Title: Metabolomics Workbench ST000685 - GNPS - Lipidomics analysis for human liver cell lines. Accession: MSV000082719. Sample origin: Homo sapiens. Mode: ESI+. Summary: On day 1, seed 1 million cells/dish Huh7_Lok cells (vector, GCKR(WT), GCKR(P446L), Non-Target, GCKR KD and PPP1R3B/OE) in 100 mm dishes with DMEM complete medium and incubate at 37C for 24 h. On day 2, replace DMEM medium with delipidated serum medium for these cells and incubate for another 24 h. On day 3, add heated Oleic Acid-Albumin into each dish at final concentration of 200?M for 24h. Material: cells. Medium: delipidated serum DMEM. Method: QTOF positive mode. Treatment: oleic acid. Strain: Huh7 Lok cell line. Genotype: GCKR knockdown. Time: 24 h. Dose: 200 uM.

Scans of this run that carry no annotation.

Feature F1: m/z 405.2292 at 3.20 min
Product m/z: 323.223 327.289 341.234 345.297 359.247 364.248 405.228
relative abundance: 100 6 39 4 5 10 80

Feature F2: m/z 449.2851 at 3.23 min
Product m/z: 104.993 315.224 367.281 389.261 389.283 449.284
relative abundance: 11 7 100 19 5 41

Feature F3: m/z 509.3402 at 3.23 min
Product m/z: 164.920 164.929 298.281 344.977 351.288 375.239 379.242 389.268 407.315 431.386 447.227 449.274 468.235 477.388 509.343
relative abundance: 2 1 5 3 4 5 3 11 4 5 1 17 4 5 100

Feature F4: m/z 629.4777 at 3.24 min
Product m/z: 285.171 429.228 629.478
relative abundance: 8 8 100

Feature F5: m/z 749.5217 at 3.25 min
Product m/z: 367.284 391.215 405.231 437.257 465.250 615.468 629.483 689.501 749.520
relative abundance: 4 6 5 10 35 21 4 100 80

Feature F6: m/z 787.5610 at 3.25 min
Product m/z: 184.070 309.210 327.219 345.228 383.244 401.248 401.267 443.267 503.192 635.492 653.508 695.513 727.537
relative abundance: 4 15 10 3 8 3 12 100 3 13 19 16 50

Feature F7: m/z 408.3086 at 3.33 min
Product m/z: 81.020 94.027 136.073 150.088 164.104 178.120 192.135 206.151 220.166 221.174 222.182 236.162 248.162 249.170 250.177 266.172 294.169 362.302 408.307
relative abundance: 13 5 4 6 7 9 6 10 10 80 4 6 6 5 100 30 4 34 51

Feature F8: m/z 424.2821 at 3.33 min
Product m/z: 96.993 222.127 237.148 252.135 266.151 310.141 323.227 364.213 378.276 424.282
relative abundance: 5 8 82 7 20 6 9 4 10 100

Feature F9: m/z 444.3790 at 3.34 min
Product m/z: 59.063 185.119 427.381 444.378
relative abundance: 99 3 7 100

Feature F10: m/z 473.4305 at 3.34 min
Product m/z: 88.113 413.257 413.285 432.241 455.329 473.430
relative abundance: 100 6 15 5 4 35

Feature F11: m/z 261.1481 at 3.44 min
Product m/z: 98.976 99.982 140.002 141.006 158.993 159.030 160.036 177.009 178.045 200.057
relative abundance: 100 26 41 49 8 33 33 6 6 18

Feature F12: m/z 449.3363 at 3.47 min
Product m/z: 59.063 213.181 431.351 449.330
relative abundance: 65 2 3 100

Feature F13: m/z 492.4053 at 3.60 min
Product m/z: 102.128 251.045 307.108 363.171 380.171 411.089 419.235 475.296 492.405
relative abundance: 100 14 21 46 3 4 32 56 46

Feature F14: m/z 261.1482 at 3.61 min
Product m/z: 54.987 56.966 71.954 98.975 99.979 116.987 128.953 140.000 141.003 141.010 141.038 158.996 159.030 159.082 159.999 160.035 178.047 201.062 220.056 226.183 238.068
relative abundance: 6 5 5 100 39 5 5 24 24 3 5 7 25 4 11 14 6 14 6 4 9

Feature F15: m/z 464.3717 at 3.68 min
Product m/z: 74.098 88.113 149.022 171.138 270.314 306.276 341.012 343.014 381.275 382.278 382.297 404.289 423.321 429.292 431.094 446.409 446.834 447.105 447.146 447.322 447.336 464.367
relative abundance: 40 10 5 9 6 4 1 3 1 3 3 1 19 2 3 2 2 2 1 1 3 100

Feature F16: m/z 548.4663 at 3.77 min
Product m/z: 270.315 548.467
relative abundance: 100 23

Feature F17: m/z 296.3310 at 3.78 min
Product m/z: 55.059 57.071 71.092 83.085 83.092 86.065 97.098 125.130 149.022 166.008 184.026 205.085 205.114 208.929 240.076 279.159 279.186 296.331
relative abundance: 1 2 2 1 1 1 2 1 28 1 2 1 1 2 3 2 4 100

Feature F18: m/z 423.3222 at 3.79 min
Product m/z: 67.059 121.101 123.079 125.096 135.119 163.111 191.180 212.975 214.986 227.180 231.206 232.999 365.104 367.246 381.367 387.369 388.324 391.281 405.351 405.369
relative abundance: 26 43 17 26 36 30 33 23 23 59 36 72 75 30 31 62 26 62 100 26

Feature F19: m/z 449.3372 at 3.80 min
Product m/z: 59.062 389.024 431.341 431.386
relative abundance: 100 7 4 4

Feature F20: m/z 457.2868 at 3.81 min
Product m/z: 59.063 155.029 173.041 289.098 345.159 397.291 401.221 415.300 416.277 457.284
relative abundance: 2 3 3 11 24 23 82 4 3 100

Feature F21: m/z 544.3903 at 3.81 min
Product m/z: 59.062 88.112 113.058 174.125 227.083 309.268 349.243 397.292 462.949 484.291 509.329 526.831 527.341 527.375 527.894 544.387
relative abundance: 2 25 2 2 1 2 2 9 7 5 11 4 7 1 7 100

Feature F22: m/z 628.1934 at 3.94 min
Product m/z: 207.031 223.063 241.074 266.999 281.051 285.010 297.083 299.062 341.018 355.070 359.027 371.101 389.112 429.088 445.120 593.160 611.169 628.195
relative abundance: 4 22 4 15 17 6 9 4 15 81 4 100 4 16 34 9 4 57

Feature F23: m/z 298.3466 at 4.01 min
Product m/z: 57.072 71.087 98.976 130.937 149.025 150.025 187.001 196.917 196.944 197.047 197.095 210.928 220.915 243.065 256.963 257.966 263.081 274.971 281.165 281.175 281.249 298.346
relative abundance: 3 3 2 4 4 3 8 5 3 2 2 3 2 4 18 3 2 8 4 2 2 100

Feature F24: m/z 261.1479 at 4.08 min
Product m/z: 57.072 98.975 99.000 99.977 116.991 140.000 141.005 149.026 159.032 160.000 160.035 177.041 178.046 201.066
relative abundance: 14 100 9 9 14 57 19 23 8 20 20 13 8 4

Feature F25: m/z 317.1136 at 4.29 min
Product m/z: 59.062 98.976 214.950 256.963 274.982 317.112
relative abundance: 5 12 10 100 18 86

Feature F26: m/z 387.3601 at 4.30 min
Product m/z: 105.069 175.148 233.191 287.266 327.077 327.092 338.313 352.326 387.357
relative abundance: 10 3 3 4 55 39 8 17 100

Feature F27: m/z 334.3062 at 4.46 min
Product m/z: 57.072 81.071 97.063 113.060 214.946 215.130 232.920 232.934 250.933 256.962 317.204 317.286 334.307
relative abundance: 1 1 1 1 4 4 3 1 1 2 1 2 100

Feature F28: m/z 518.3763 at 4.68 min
Product m/z: 159.065 245.144 249.065 284.332 284.348 305.132 361.193 381.299 417.254 441.321 473.318 483.404 500.383 518.376
relative abundance: 8 3 6 6 3 13 59 15 45 6 91 3 5 100

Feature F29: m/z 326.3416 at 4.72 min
Product m/z: 57.075 59.050 60.049 81.071 88.115 98.984 117.092 128.951 152.061 155.030 173.039 174.992 183.100 227.086 250.998 266.223 266.285 285.165 285.298 309.227 326.341
relative abundance: 1 2 1 1 1 12 1 1 1 2 1 7 1 1 4 1 1 7 2 6 100

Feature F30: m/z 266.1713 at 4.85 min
Product m/z: 121.029 122.032 149.022 150.026 165.003 206.088 249.168 266.173
relative abundance: 5 4 82 100 4 8 7 82

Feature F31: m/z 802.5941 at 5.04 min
Product m/z: 184.073 185.077 341.301 501.259 505.350 643.415 743.461 784.585 784.668 800.024 802.594
relative abundance: 20 1 1 1 1 1 1 22 1 1 100

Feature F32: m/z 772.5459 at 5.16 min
Product m/z: 184.072 313.272 382.439 589.479 698.530 713.469 754.539 772.546
relative abundance: 3 1 2 16 1 15 1 100

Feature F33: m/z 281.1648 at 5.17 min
Product m/z: 121.027 122.031 123.037 149.022 150.026 151.027 205.088 206.090 207.090 281.162
relative abundance: 4 5 7 61 87 100 4 8 13 9

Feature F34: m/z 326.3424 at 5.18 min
Product m/z: 57.072 59.072 88.111 98.983 98.989 155.033 174.991 175.003 183.103 215.020 228.096 250.999 285.168 309.228 326.341
relative abundance: 1 1 3 7 1 3 3 1 1 1 1 12 3 12 100

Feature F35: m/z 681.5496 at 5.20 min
Product m/z: 468.474 498.484 621.400 622.475 664.469 681.550
relative abundance: 2 12 2 36 2 100

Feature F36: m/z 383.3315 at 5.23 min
Product m/z: 57.072 97.064 135.116 252.179 291.163 300.168 301.141 302.145 322.993 351.329 365.318 383.329
relative abundance: 2 2 2 6 5 2 56 2 5 3 8 100

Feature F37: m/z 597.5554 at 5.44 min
Product m/z: 252.228 266.248 267.234 269.260 281.293 282.279 295.269 299.304 309.328 310.312 313.285 327.333 341.317 342.299 353.355 507.490 521.504 523.473 535.525 563.544 579.547 597.555
relative abundance: 7 4 3 3 6 21 4 8 6 16 3 10 3 3 4 7 4 4 8 5 9 100

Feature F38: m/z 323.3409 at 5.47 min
Product m/z: 57.071 71.088 104.992 111.123 134.998 262.982 263.195 323.343
relative abundance: 1 1 4 4 3 18 2 100

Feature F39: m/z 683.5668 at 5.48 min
Product m/z: 86.099 494.494 500.502 623.326 624.496 683.569
relative abundance: 1 5 17 1 25 100

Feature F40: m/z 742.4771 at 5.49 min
Product m/z: 162.955 184.073 521.455 559.412 601.483 683.404 683.494 740.097 742.480
relative abundance: 3 3 1 1 1 22 1 2 100

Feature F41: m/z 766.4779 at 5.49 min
Product m/z: 133.086 162.954 184.073 267.205 313.274 339.287 341.312 490.289 516.311 545.458 575.505 577.512 583.414 625.519 706.443 707.404 707.458 707.543 749.536 763.977 766.479
relative abundance: 1 2 6 1 4 4 1 2 2 1 1 1 3 5 1 17 2 1 2 1 100

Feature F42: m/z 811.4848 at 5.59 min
Product m/z: 339.289 625.518 626.521 667.431 726.503 753.523
relative abundance: 4 8 100 3 15 8

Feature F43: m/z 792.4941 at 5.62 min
Product m/z: 339.289 603.532 733.419 757.536 775.547 792.494
relative abundance: 100 4 5 4 18 29

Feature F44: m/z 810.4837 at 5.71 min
Product m/z: 184.072 339.288 569.452 625.517 627.496 693.443 752.517
relative abundance: 8 7 5 100 3 8 26

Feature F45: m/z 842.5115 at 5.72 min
Product m/z: 162.954 184.071 339.289 363.283 365.308 389.302 516.303 653.545 659.443 753.522 782.467 783.433 784.551 824.575 839.780 839.904 842.507
relative abundance: 2 5 1 1 1 1 1 1 2 1 1 19 1 3 1 1 100

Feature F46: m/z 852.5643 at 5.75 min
Product m/z: 146.982 184.073 465.247 647.506 669.486 792.495 793.477 834.595 834.635
relative abundance: 7 18 4 14 100 12 98 12 6

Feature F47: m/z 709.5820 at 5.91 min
Product m/z: 184.071 496.508 520.517 526.515 649.506 650.508 707.300 709.580
relative abundance: 1 1 2 14 1 29 2 100

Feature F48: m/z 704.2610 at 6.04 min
Product m/z: 184.073 185.076 686.565
relative abundance: 100 18 3

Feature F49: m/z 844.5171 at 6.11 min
Product m/z: 162.954 184.073 309.280 339.287 391.319 623.500 627.531 628.538 661.456 757.556 778.519 785.447 827.564 844.523
relative abundance: 1 21 1 3 4 2 2 2 4 4 1 17 1 100

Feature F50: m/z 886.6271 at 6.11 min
Product m/z: 184.075 309.275 652.543 701.550 723.440 728.517 745.482 754.533 767.487 785.586 804.555 826.460 826.540 826.573 828.541 883.763 886.620
relative abundance: 1 1 3 1 3 2 2 1 1 1 8 1 13 1 2 1 100

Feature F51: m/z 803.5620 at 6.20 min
Product m/z: 86.098 184.073 185.076 198.087 339.293 367.317 444.217 503.295 618.555 621.473 640.440 662.520 684.459 732.545 732.608 733.550 745.475 758.565 785.553 787.460 801.086 803.563
relative abundance: 2 12 1 1 2 1 2 1 5 1 1 6 2 1 2 1 1 1 1 1 1 100

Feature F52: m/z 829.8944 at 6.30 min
Product m/z: 125.000 184.073 478.331 496.336 526.328 647.499 770.485 771.494 782.573 811.608
relative abundance: 9 100 5 4 4 14 3 19 17 7

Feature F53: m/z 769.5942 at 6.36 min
Product m/z: 579.533 580.538 752.551
relative abundance: 12 100 9

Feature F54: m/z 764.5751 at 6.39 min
Product m/z: 579.534 623.502
relative abundance: 100 33

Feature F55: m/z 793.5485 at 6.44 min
Product m/z: 184.072 606.556 607.554 608.558 650.521 651.525 652.528 780.556 793.550
relative abundance: 4 2 2 6 12 11 61 2 100

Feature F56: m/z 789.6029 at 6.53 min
Product m/z: 164.008 184.073 185.076 186.078 604.539 626.524 647.502 648.506 666.517 745.478 746.484 789.605
relative abundance: 12 15 5 5 6 12 9 100 4 5 56 92

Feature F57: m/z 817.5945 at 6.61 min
Product m/z: 184.073 631.565 632.568 675.533 676.537 734.567 757.556
relative abundance: 8 4 32 6 100 8 4

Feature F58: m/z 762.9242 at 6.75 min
Product m/z: 125.000 184.073 185.076 186.077 760.132
relative abundance: 5 100 43 18 5

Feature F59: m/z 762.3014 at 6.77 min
Product m/z: 125.000 184.074 185.076 186.078 760.137
relative abundance: 6 100 52 27 8

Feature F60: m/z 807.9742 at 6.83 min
Product m/z: 146.981 184.073 603.534 625.516 749.509 805.987
relative abundance: 12 16 20 78 100 4

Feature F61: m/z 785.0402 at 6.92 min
Product m/z: 184.072 185.075 603.534 604.536
relative abundance: 100 10 4 3

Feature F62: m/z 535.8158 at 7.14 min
Product m/z: 252.268 253.271 264.268 265.272 282.279 283.282 505.516 517.517
relative abundance: 11 11 94 100 15 17 7 22

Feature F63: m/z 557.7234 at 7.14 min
Product m/z: 252.268 253.276 264.269 265.272 271.283 282.275 283.277 283.298 284.287 301.317 509.518 539.550 540.545
relative abundance: 7 10 78 100 5 7 12 5 14 6 4 14 48
